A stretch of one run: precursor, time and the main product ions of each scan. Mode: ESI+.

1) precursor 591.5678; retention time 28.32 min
177.0320 (6)
283.0591 (6)
284.1588 (20)
291.1689 (7)
306.2431 (30)
307.2625 (48)
308.2683 (44)
309.1394 (11)
312.2692 (9)
324.1073 (6)
325.2664 (6)
326.2353 (8)
329.3028 (12)
336.1880 (7)
354.0931 (6)
391.3478 (6)
404.3246 (7)
444.2437 (6)
450.4406 (7)
462.3297 (14)
465.4276 (10)
477.4615 (6)
479.4934 (6)
494.0977 (7)
503.2413 (8)
504.9662 (6)
519.6017 (6)
528.2401 (10)
531.4227 (14)
532.6003 (8)
555.5045 (14)
556.5952 (10)
573.4739 (100)
574.3454 (74)
575.1700 (8)
582.4083 (19)

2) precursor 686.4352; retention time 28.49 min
270.2293 (5)
337.3805 (10)
342.2844 (4)
346.2512 (8)
353.3161 (5)
402.2244 (9)
403.3134 (7)
422.2430 (5)
445.3810 (5)
460.2027 (6)
476.2765 (4)
496.5144 (15)
507.3897 (14)
541.1725 (5)
545.3934 (100)
546.4115 (46)
563.4962 (6)
589.6802 (11)
600.5888 (11)
601.5142 (21)
623.6296 (4)
624.8807 (11)
626.6294 (16)
627.5222 (16)
628.1986 (4)
629.5668 (5)
631.6038 (6)
632.3608 (5)
642.5101 (10)
644.2639 (9)
655.5132 (8)
656.4581 (4)
657.4601 (5)
663.1122 (7)
668.5960 (23)
669.5750 (38)

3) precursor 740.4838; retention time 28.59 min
183.9996 (100)
185.0980 (15)
257.8430 (3)
303.2865 (5)
321.1241 (4)
400.2895 (6)
414.0956 (3)
437.3888 (4)
457.2974 (7)
477.3216 (3)
523.3568 (6)
546.4395 (3)
562.5337 (5)
576.8487 (3)
598.5183 (4)
599.5178 (24)
600.5516 (11)
616.7820 (3)
617.5817 (3)
641.6755 (3)
642.6047 (4)
643.5876 (11)
644.4004 (4)
654.7744 (4)
659.5685 (3)
661.4727 (4)
669.2512 (3)
680.4010 (6)
682.3248 (4)
683.7139 (3)
685.5016 (4)
698.3730 (17)
712.8090 (4)
722.4890 (4)
723.4111 (10)
724.4581 (10)

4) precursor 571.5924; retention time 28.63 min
163.1070 (7)
191.2181 (6)
203.1128 (12)
213.2260 (16)
225.1819 (15)
232.1152 (13)
271.2715 (9)
307.0532 (3)
309.9636 (8)
311.2676 (8)
341.3196 (18)
353.2968 (8)
365.2878 (12)
367.2662 (5)
395.3060 (58)
397.3577 (9)
401.4731 (9)
405.4763 (22)
453.2015 (28)
470.3283 (15)
472.3851 (12)
474.4721 (32)
481.3286 (15)
483.2538 (25)
484.4360 (28)
487.2394 (50)
510.3705 (11)
513.2787 (34)
531.3832 (10)
553.3600 (100)
554.0620 (43)

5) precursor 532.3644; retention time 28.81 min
94.0758 (2)
105.0239 (2)
110.0600 (6)
118.9698 (2)
132.8633 (2)
135.0801 (4)
149.0954 (2)
163.1477 (4)
191.1425 (33)
202.2376 (2)
213.1245 (65)
244.0242 (2)
265.1978 (2)
311.0223 (2)
319.1096 (5)
342.1433 (6)
369.3323 (4)
375.1709 (100)
379.7006 (2)
417.1582 (2)
431.2336 (88)
451.2395 (2)
487.2971 (26)
489.2943 (41)

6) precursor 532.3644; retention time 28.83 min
375.1276 (2)
410.1469 (1)
431.2041 (20)
432.1465 (1)
471.2839 (12)
487.2864 (100)
488.2958 (2)
489.2708 (9)
490.2840 (1)
497.4463 (1)
514.4154 (5)
515.3716 (3)

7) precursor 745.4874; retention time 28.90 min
163.1143 (3)
191.0098 (49)
191.7780 (2)
325.1190 (7)
410.1520 (29)
452.2717 (2)
462.3978 (2)
463.2232 (4)
466.3064 (5)
508.3465 (11)
516.6565 (1)
517.4066 (1)
530.6851 (1)
531.5792 (2)
532.3015 (25)
539.2864 (2)
554.2880 (22)
555.2719 (46)
588.2972 (37)
590.5352 (1)
604.5175 (2)
641.5359 (1)
643.7249 (21)
644.4481 (64)
645.2129 (2)
646.8778 (4)
647.6549 (4)
660.4233 (3)
661.1218 (2)
673.0392 (2)
683.1351 (1)
700.3776 (100)
701.3757 (3)
726.5626 (2)
727.5819 (4)
728.2275 (2)

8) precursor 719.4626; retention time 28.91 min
135.0800 (17)
136.0833 (6)
137.0858 (1)
149.0957 (6)
150.0991 (2)
163.1477 (3)
164.1511 (2)
184.0726 (2)
191.1427 (100)
192.1460 (74)
193.1490 (15)
270.1575 (1)
463.2206 (2)
621.4882 (3)
719.4647 (14)

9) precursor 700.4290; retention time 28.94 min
115.0752 (4)
117.0906 (5)
119.1221 (2)
149.0449 (5)
184.0730 (16)
191.1427 (5)
219.1723 (3)
221.0841 (5)
222.0849 (2)
225.0420 (6)
227.0357 (2)
239.0919 (3)
256.0727 (2)
264.0948 (23)
273.8091 (2)
370.1742 (2)
482.2614 (39)
483.2636 (4)
604.3445 (2)
633.6393 (2)
700.4274 (100)

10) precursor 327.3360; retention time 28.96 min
95.0855 (13)
98.9842 (100)
105.0345 (8)
123.9377 (5)
129.9509 (5)
153.0697 (17)
172.1114 (5)
174.9925 (7)
215.0703 (23)
228.0925 (6)
229.1013 (9)
233.0363 (38)
251.0468 (15)
267.9617 (5)
327.3358 (14)

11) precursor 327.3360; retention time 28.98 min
113.0525 (2)
128.0925 (1)
130.9968 (1)
133.1192 (5)
137.1497 (5)
163.1090 (1)
165.1481 (2)
174.9957 (15)
183.1004 (2)
187.1369 (3)
197.0469 (2)
217.1510 (2)
225.2671 (3)
227.1476 (1)
237.0962 (1)
239.0618 (1)
246.0630 (3)
250.9720 (100)
253.1665 (3)
255.2423 (9)
265.1128 (2)
267.3159 (6)
268.2684 (5)
268.9441 (4)
281.3025 (30)
282.8543 (1)
285.1064 (2)
291.1025 (4)
309.3308 (35)
310.2984 (3)
311.2772 (2)
319.0581 (3)

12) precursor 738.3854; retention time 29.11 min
228.9519 (3)
346.1874 (1)
353.2829 (3)
363.2693 (2)
404.2265 (2)
421.2372 (2)
429.1747 (1)
454.1836 (3)
465.2523 (2)
469.1978 (2)
471.1637 (3)
481.4915 (2)
516.4838 (3)
547.2881 (2)
548.2489 (41)
596.9905 (2)
597.6563 (3)
614.7162 (2)
617.7137 (4)
639.6498 (10)
640.6550 (4)
641.7942 (2)
648.5239 (4)
653.1687 (3)
657.8054 (2)
677.2047 (3)
681.1868 (4)
683.3679 (2)
694.3853 (7)
695.2704 (2)
702.2714 (2)
709.2572 (4)
719.6346 (8)
720.4858 (3)
726.2889 (3)
738.3939 (100)

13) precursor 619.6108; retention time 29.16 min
129.9490 (6)
133.0294 (7)
145.8757 (7)
184.0729 (100)
234.0538 (7)
259.8385 (6)
330.2931 (7)
336.2479 (7)
366.7355 (6)
418.2828 (7)
615.9170 (6)

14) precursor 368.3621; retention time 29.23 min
106.1075 (4)
149.1018 (5)
177.1307 (3)
216.2205 (4)
221.9628 (6)
230.0121 (4)
238.1176 (6)
242.2213 (7)
248.1064 (5)
254.1007 (3)
256.1283 (3)
263.2040 (5)
281.0784 (3)
283.1209 (15)
284.2663 (4)
286.0853 (5)
287.0533 (3)
292.2314 (4)
294.2457 (4)
296.2980 (7)
305.3721 (10)
307.2178 (9)
308.2047 (4)
310.0910 (4)
312.1481 (8)
313.3236 (3)
323.2274 (19)
326.8342 (24)
327.8389 (5)
332.3213 (5)
333.2853 (6)
336.2452 (25)
338.3299 (17)
339.0324 (7)
350.2280 (100)
351.2274 (24)

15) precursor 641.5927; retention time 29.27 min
151.1483 (21)
187.0388 (8)
200.0792 (6)
255.9106 (6)
273.2991 (30)
282.1260 (7)
283.1100 (43)
293.0990 (14)
319.1550 (22)
327.3908 (13)
332.2549 (100)
333.3202 (37)
342.2819 (21)
351.4038 (14)
356.7752 (17)
366.2809 (9)
385.0546 (5)
434.4180 (8)
443.7458 (12)
452.3587 (13)
480.9811 (13)
499.4796 (23)
507.0435 (61)
544.4258 (17)
556.2500 (6)
560.4658 (53)
581.4207 (26)
582.2957 (8)
583.1666 (22)
597.3738 (16)
598.2302 (11)
602.3904 (26)
605.5509 (30)
613.3946 (21)
614.5247 (6)
623.4689 (52)

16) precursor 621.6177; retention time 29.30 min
184.0783 (3)
185.0977 (2)
265.2703 (2)
275.2188 (2)
277.1689 (3)
293.2073 (2)
294.2985 (6)
295.3401 (7)
310.3159 (59)
311.2517 (100)
312.2345 (56)
339.1822 (2)
377.2879 (2)
394.2722 (2)
433.2108 (2)
434.3796 (2)
480.5062 (3)
489.3869 (3)
503.2896 (2)
505.4521 (2)
508.8399 (2)
520.1465 (4)
533.4410 (2)
536.5912 (4)
537.4744 (2)
547.5571 (3)
561.4420 (2)
563.4476 (3)
565.2625 (2)
566.3962 (4)
576.6024 (2)
596.2559 (2)
603.4636 (17)
604.4219 (10)
605.8025 (2)
613.1052 (3)

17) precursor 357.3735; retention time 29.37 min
128.9102 (17)
133.0330 (13)
149.1655 (21)
181.0867 (4)
208.8714 (8)
211.0876 (20)
225.1210 (9)
231.0285 (22)
257.2521 (18)
267.1821 (26)
267.8815 (15)
290.1694 (10)
293.2817 (9)
301.1406 (23)
315.2961 (29)
339.2286 (100)
339.8687 (22)

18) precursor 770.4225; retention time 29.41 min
206.0214 (4)
223.0083 (11)
341.3168 (3)
548.3173 (19)
629.4234 (16)
647.4041 (11)
727.3571 (100)
728.3632 (2)
752.4298 (3)
753.4666 (7)

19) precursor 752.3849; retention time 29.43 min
128.9531 (1)
184.0736 (1)
191.1428 (1)
213.1246 (4)
219.1745 (1)
245.1140 (3)
340.1253 (2)
477.2731 (1)
530.2615 (11)
546.2585 (1)
548.2726 (2)
562.2512 (46)
563.2551 (7)
652.2952 (2)
694.3455 (2)
695.3164 (3)
696.3252 (1)
708.3561 (1)
709.3638 (4)
724.3793 (1)
752.3867 (100)

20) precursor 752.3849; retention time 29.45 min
219.1498 (2)
414.7658 (1)
461.1832 (2)
477.2930 (2)
483.3745 (2)
509.9929 (2)
530.2582 (55)
531.3024 (1)
544.2812 (2)
546.3123 (2)
548.3982 (3)
562.2421 (100)
563.1125 (4)
564.3708 (3)
594.4799 (2)
606.6111 (1)
611.5659 (5)
631.4755 (3)
652.3383 (4)
653.6368 (4)
654.6152 (4)
665.9847 (1)
667.1798 (2)
672.5792 (1)
692.3069 (2)
694.2689 (7)
695.4573 (7)
696.4838 (3)
708.0414 (7)
709.3793 (11)
709.9943 (2)
724.4884 (2)
733.5695 (2)
734.5475 (5)
735.3625 (2)
737.5299 (5)

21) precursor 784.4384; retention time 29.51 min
205.9893 (2)
222.9598 (8)
303.1107 (1)
341.3388 (3)
562.3318 (39)
643.4288 (13)
661.4451 (12)
724.3536 (1)
741.3535 (100)
742.3444 (2)
766.4849 (3)
767.4211 (8)

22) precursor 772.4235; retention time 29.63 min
207.9808 (3)
223.0246 (1)
225.0137 (9)
341.3938 (3)
342.3730 (1)
548.3078 (16)
549.4684 (2)
550.3984 (3)
631.4470 (13)
649.4266 (11)
674.6298 (2)
728.4072 (3)
729.3857 (100)
730.2400 (2)
754.5519 (2)
755.4290 (7)

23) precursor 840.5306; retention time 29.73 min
184.0065 (2)
207.9021 (1)
310.2790 (4)
341.2129 (7)
482.3618 (2)
583.5402 (2)
655.5817 (11)
663.4929 (6)
681.5594 (8)
699.4514 (11)
706.4240 (1)
717.6427 (1)
724.5071 (4)
742.5493 (2)
753.5542 (1)
761.5055 (6)
779.5436 (6)
784.7157 (1)
786.5464 (4)
797.4777 (5)
804.5166 (16)
822.4884 (100)
823.2273 (3)

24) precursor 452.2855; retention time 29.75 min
175.1045 (2)
195.0375 (3)
206.0078 (6)
255.1017 (3)
262.2020 (2)
267.1942 (4)
317.0969 (6)
321.3694 (4)
322.3252 (3)
324.2261 (3)
332.3452 (4)
341.1647 (7)
342.3769 (3)
350.3094 (2)
351.3526 (6)
367.2047 (8)
372.2567 (2)
376.3315 (4)
381.9462 (5)
388.2128 (2)
389.3983 (4)
392.3708 (13)
393.3794 (3)
394.2147 (2)
404.1832 (3)
407.2484 (100)
408.2003 (7)
410.2867 (4)
411.2050 (3)
416.3134 (6)
420.2881 (6)
433.2910 (2)
434.4476 (39)
435.3332 (37)
436.2770 (4)
444.0296 (9)

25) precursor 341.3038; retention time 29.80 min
85.1046 (6)
95.0928 (17)
97.0814 (21)
99.0812 (2)
103.1008 (2)
109.0732 (22)
111.0606 (17)
123.0457 (18)
125.1660 (6)
137.0342 (14)
139.1209 (2)
151.0927 (8)
153.1939 (2)
155.1651 (1)
165.1216 (4)
167.1734 (2)
173.1321 (1)
177.1878 (2)
191.2255 (1)
193.2444 (4)
201.2564 (1)
215.2299 (2)
229.2121 (2)
249.2798 (15)
265.3055 (2)
267.2367 (56)
285.2573 (100)
323.1941 (1)

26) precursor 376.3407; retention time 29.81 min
98.8768 (31)
128.9529 (100)
152.0997 (28)
185.1086 (33)
278.1572 (50)
299.9053 (34)
308.1576 (31)
313.1072 (32)
320.1104 (82)
321.0346 (37)

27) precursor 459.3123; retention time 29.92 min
203.9756 (22)
204.9492 (5)
205.9334 (7)
207.1222 (3)
221.0441 (2)
223.0897 (2)
233.0675 (32)
234.0809 (12)
248.9895 (5)
255.0600 (3)
269.1966 (3)
271.1331 (2)
311.2373 (3)
320.3851 (7)
321.3307 (6)
323.1584 (2)
329.0743 (3)
341.4001 (6)
347.1961 (2)
361.2670 (2)
375.0966 (2)
376.3458 (11)
385.4721 (4)
388.2144 (4)
389.0708 (2)
393.3529 (3)
396.2505 (3)
399.2329 (8)
401.0865 (7)
403.2126 (35)
404.2800 (3)
414.2556 (3)
423.3622 (5)
441.2885 (100)
442.2679 (84)
443.3199 (13)

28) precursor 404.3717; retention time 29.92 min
104.9922 (2)
123.0806 (2)
124.9136 (1)
128.9529 (3)
137.0183 (29)
138.0216 (4)
140.1067 (3)
144.9511 (1)
154.0424 (2)
170.0966 (2)
206.0736 (3)
206.8859 (1)
207.0752 (3)
208.0704 (2)
234.9184 (2)
250.1790 (1)
321.2193 (6)
329.2421 (20)
330.2457 (100)
369.3167 (5)
387.2660 (8)
387.3244 (4)
388.2572 (3)
392.1165 (1)
404.3766 (16)

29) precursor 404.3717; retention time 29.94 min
104.9992 (1)
137.0318 (14)
137.9886 (2)
140.1188 (1)
171.1560 (1)
198.2202 (3)
206.0722 (1)
207.2192 (2)
259.1133 (2)
260.9228 (1)
262.2493 (1)
263.2010 (2)
265.2046 (2)
271.1426 (1)
282.9449 (1)
321.3027 (4)
329.2499 (17)
330.2157 (100)
341.3620 (3)
344.2199 (2)
366.8292 (3)
369.4530 (6)
376.3440 (1)
386.3187 (15)
387.2424 (30)
387.8531 (3)

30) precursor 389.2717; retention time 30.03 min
170.0215 (10)
184.2336 (3)
186.1798 (3)
204.0624 (2)
206.0350 (24)
250.2496 (3)
306.1827 (44)
372.2625 (100)

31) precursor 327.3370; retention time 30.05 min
111.0582 (2)
125.0991 (1)
133.0423 (2)
146.9644 (3)
147.8167 (1)
152.0712 (1)
170.1192 (2)
174.9595 (5)
177.1653 (3)
189.0121 (1)
197.1125 (2)
205.0111 (2)
207.0502 (3)
211.0815 (2)
213.1762 (2)
221.1039 (6)
227.0088 (2)
238.1611 (2)
239.2616 (26)
245.0375 (4)
250.9126 (100)
253.2018 (1)
255.1390 (6)
257.2292 (11)
259.2977 (1)
263.1654 (3)
267.1964 (10)
268.2903 (2)
273.1562 (2)
281.2450 (14)
282.0085 (1)
283.2628 (2)
285.1593 (3)
299.2523 (3)
309.1930 (32)
310.3149 (9)

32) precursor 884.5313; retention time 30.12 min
90.0585 (1)
93.0702 (1)
104.1068 (3)
109.1022 (1)
124.9993 (3)
131.0852 (2)
133.1007 (2)
147.1171 (1)
184.0730 (100)
185.0763 (4)
194.1034 (1)
209.9012 (1)
268.1100 (1)
276.1662 (1)
302.7994 (1)
341.3044 (18)
342.3109 (1)
346.8551 (1)
359.1417 (1)
421.1964 (4)
465.2355 (3)
465.3596 (2)
506.0849 (1)
508.2832 (2)
513.2371 (3)
560.3416 (1)
586.8150 (1)
600.2309 (4)
624.4686 (2)
663.4807 (1)
681.4975 (1)
699.5189 (3)
717.4515 (3)
797.5063 (22)
866.5029 (1)
866.5951 (1)

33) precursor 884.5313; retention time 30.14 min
184.0740 (4)
341.2482 (8)
421.2532 (5)
508.2908 (4)
513.2194 (2)
526.3401 (6)
580.3622 (3)
600.2418 (8)
601.2943 (4)
624.6313 (9)
650.5121 (3)
663.3799 (2)
676.2931 (2)
681.6031 (7)
688.5541 (3)
699.5586 (37)
717.4911 (8)
758.6158 (2)
761.5514 (3)
779.3990 (4)
786.7008 (3)
796.6499 (8)
797.5771 (88)
798.3739 (4)
799.3761 (6)
823.5735 (3)
825.4270 (13)
826.5924 (5)
834.4673 (2)
840.8846 (2)
841.5956 (8)
848.5657 (24)
852.7081 (7)
862.6235 (2)
866.5242 (100)
867.5426 (8)

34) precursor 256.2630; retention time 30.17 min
100.0963 (24)
102.1039 (24)
116.1579 (100)
128.0965 (8)
130.0704 (6)
143.9285 (25)
150.1526 (18)
158.1330 (22)
172.2096 (26)
185.1537 (15)
186.2329 (11)
208.8306 (23)
228.2527 (28)
238.2805 (91)
239.0732 (70)

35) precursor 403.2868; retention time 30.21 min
136.9314 (1)
169.9915 (9)
198.1008 (2)
200.1880 (3)
205.9754 (23)
264.2056 (4)
320.1688 (46)
329.2856 (6)
366.2898 (2)
367.2916 (1)
384.3122 (4)
385.3014 (2)
386.2268 (100)

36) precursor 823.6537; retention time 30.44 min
183.9835 (58)
185.0059 (6)
313.3083 (5)
333.1705 (3)
397.2540 (4)
423.3720 (100)
431.2791 (3)
432.3001 (6)
434.3405 (7)
444.9766 (4)
483.3945 (3)
538.4058 (4)
539.1689 (4)
578.5680 (5)
604.4064 (4)
646.6248 (3)
663.5371 (4)
675.6337 (5)
682.5492 (20)
700.5680 (14)
725.7094 (7)
736.4504 (3)
738.0616 (4)
739.3813 (3)
752.4564 (3)
762.9635 (5)
763.9166 (6)
764.6136 (9)
779.6257 (6)
780.4788 (14)
781.3856 (4)
785.4730 (4)
787.5613 (5)
790.9606 (3)
792.6364 (4)
805.5430 (57)

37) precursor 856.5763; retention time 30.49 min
184.0104 (23)
341.3518 (3)
421.3226 (1)
437.3344 (2)
464.5634 (1)
465.3383 (3)
466.1050 (1)
498.2962 (2)
506.4229 (2)
516.3843 (3)
572.3136 (4)
646.4261 (2)
655.6011 (2)
660.3863 (3)
671.6251 (3)
672.5337 (2)
673.6610 (2)
697.5151 (2)
700.6475 (2)
715.5502 (6)
716.6755 (1)
718.6205 (3)
733.4893 (3)
769.5028 (25)
770.6627 (2)
795.4629 (2)
797.3964 (2)
798.2875 (1)
812.5498 (1)
813.4979 (9)
820.5907 (17)
821.6960 (2)
838.5791 (100)
839.5588 (3)

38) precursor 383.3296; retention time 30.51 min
79.0959 (4)
95.1097 (2)
127.0993 (2)
128.9186 (2)
135.1751 (4)
147.1098 (3)
157.0222 (26)
160.1518 (3)
170.2211 (2)
171.0682 (4)
175.2075 (19)
189.0506 (2)
199.1464 (4)
203.0273 (10)
215.1895 (5)
239.1842 (14)
249.7715 (6)
253.2708 (2)
264.1169 (13)
268.0681 (3)
275.1775 (9)
285.2130 (7)
299.9119 (4)
301.3089 (2)
311.2542 (7)
323.2635 (24)
326.6613 (3)
336.2759 (5)
337.1323 (3)
338.9382 (3)
342.3589 (8)
365.3685 (100)
366.4271 (2)

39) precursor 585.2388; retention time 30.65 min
171.2197 (4)
172.0969 (5)
195.0470 (8)
293.0569 (3)
294.2327 (10)
309.2348 (4)
320.8922 (3)
335.9588 (3)
340.2810 (8)
341.2831 (10)
355.3121 (3)
355.9588 (3)
367.3195 (4)
371.1509 (5)
391.3165 (6)
394.9185 (3)
409.3468 (4)
413.1109 (4)
414.4745 (4)
437.8795 (3)
481.5137 (3)
493.3765 (3)
504.4387 (5)
521.4362 (100)
522.5248 (78)
524.7860 (7)
527.4025 (8)
535.8600 (3)
539.4323 (27)
540.4156 (18)
541.3810 (6)
566.6780 (11)
567.4434 (45)
568.3497 (20)
571.9716 (6)
576.5240 (31)

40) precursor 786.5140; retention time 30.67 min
207.9818 (2)
225.0859 (4)
341.2973 (4)
398.0638 (3)
431.4175 (3)
433.4106 (23)
465.1836 (2)
481.0998 (2)
520.1602 (2)
534.2958 (2)
562.3046 (26)
563.2498 (3)
564.4293 (5)
567.3624 (2)
575.3467 (3)
601.5702 (9)
645.5574 (39)
646.5420 (3)
663.5240 (14)
664.3990 (2)
699.5118 (2)
700.3501 (2)
703.4813 (2)
708.5836 (2)
727.4907 (7)
728.5729 (2)
730.4641 (5)
738.4918 (4)
742.8281 (16)
743.4989 (100)
745.6277 (2)
750.6124 (2)
754.7057 (3)
764.5885 (3)
768.3802 (17)
769.4393 (10)

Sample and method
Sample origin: Mus musculus
Instrument: LTQ Orbitrap Velos
Preparation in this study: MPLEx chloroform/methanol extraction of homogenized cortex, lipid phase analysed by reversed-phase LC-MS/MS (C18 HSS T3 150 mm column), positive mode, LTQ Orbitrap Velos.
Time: 1 days
Extract: MPLEx chloroform/methanol, lipid phase
Method: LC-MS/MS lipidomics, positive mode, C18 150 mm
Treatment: mock (PBS)
Material: brain cortex
Strain: C57BL/6J
Study: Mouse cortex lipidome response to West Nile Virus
